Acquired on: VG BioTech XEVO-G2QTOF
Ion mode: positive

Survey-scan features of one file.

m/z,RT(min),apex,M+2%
182.958,0.68,1.4e2,-
184.982,0.68,2.7e2,-
171.993,0.68,1.8e2,-
95.043,0.71,1.4e2,-
107.001,0.74,5.3e2,-
88.990,0.74,5.3e2,-
82.535,0.74,5.3e2,-
82.013,0.74,5.0e2,-
157.012,0.74,2.3e2,-
158.011,0.76,3.6e2,-
66.015,0.76,2.3e2,-
115.085,0.89,1.9e2,-
175.061,0.92,2.9e2,-
476.160,0.94,4.6e2,-
173.019,0.94,4.6e2,-
186.076,0.94,3.8e2,-
1189.434,0.94,3.6e2,-
168.065,0.94,3.3e2,-
475.173,0.94,2.8e2,-
146.117,0.94,2.4e2,-
322.151,0.94,1.8e2,-
87.042,0.94,1.8e2,-
83.048,0.94,1.7e2,-
314.111,0.94,1.2e2,-
659.172,0.96,5.1e2,-
558.086,0.96,4.5e2,-
199.061,0.96,4.4e2,-
69.034,0.96,4.3e2,-
664.122,0.96,4.2e2,-
117.055,0.96,3.7e2,-
172.097,0.96,3.7e2,-
271.081,0.96,3.4e2,-
285.118,0.96,2.7e2,-
204.124,0.96,2.6e2,-
339.086,0.96,2.4e2,-
174.114,0.96,2.3e2,-
137.060,0.96,2.1e2,-
200.168,0.96,1.7e2,-
280.108,0.96,1.4e2,-
354.109,0.97,4.8e2,-
805.186,0.97,4.4e2,-
128.072,0.97,4.3e2,-
182.080,0.97,4.1e2,-
516.193,0.97,3.5e2,-
225.015,0.97,3.2e2,-
72.081,0.97,3.0e2,-
576.103,0.97,2.7e2,-
176.087,0.97,2.2e2,-
133.050,0.97,2.0e2,-
264.016,0.97,1.9e2,-
141.019,0.97,1.7e2,-
169.013,0.97,1.7e2,-
645.164,0.97,1.6e2,-
207.049,0.97,1.6e2,-
113.061,0.97,1.2e2,-
517.001,0.99,3.3e2,-
837.123,0.99,2.1e2,-
157.056,0.99,1.9e2,-
495.020,0.99,1.3e2,-
193.073,1.00,4.5e2,-
241.157,1.00,3.7e2,-
338.096,1.00,2.7e2,-
230.104,1.00,1.3e2,-
463.058,1.01,5.4e2,-
172.093,1.01,1.5e2,-
561.033,1.01,1.4e2,-
351.066,1.02,4.3e2,-
264.027,1.02,1.2e2,-
175.103,1.05,1.9e2,-
109.031,1.05,1.7e2,-
110.008,1.05,1.7e2,-
131.035,1.06,2.6e2,-
495.011,1.06,2.4e2,-
230.991,1.06,1.4e2,-
85.026,1.06,1.2e2,-
101.022,1.06,1.9e2,-
113.963,1.06,1.7e2,-
277.034,1.07,3.3e2,-
172.060,1.07,3.2e2,-
619.971,1.07,1.8e2,-
147.078,1.07,1.6e2,-
259.959,1.07,1.3e2,-
138.050,1.07,2.1e2,-
605.018,1.07,1.8e2,-
114.055,1.07,1.3e2,-
113.021,1.07,1.2e2,-
171.026,1.08,2.6e2,-
307.094,1.08,2.2e2,-
344.098,1.08,2.0e2,-
495.007,1.08,1.9e2,-
286.916,1.08,1.4e2,-
128.950,1.09,2.5e2,-
161.043,1.09,2.4e2,-
146.079,1.09,1.2e2,-
172.974,1.09,2.5e2,-
111.044,1.10,1.5e2,-
190.046,1.10,1.5e2,-
172.056,1.10,2.1e2,-
193.924,1.10,1.8e2,-
169.037,1.10,1.4e2,-
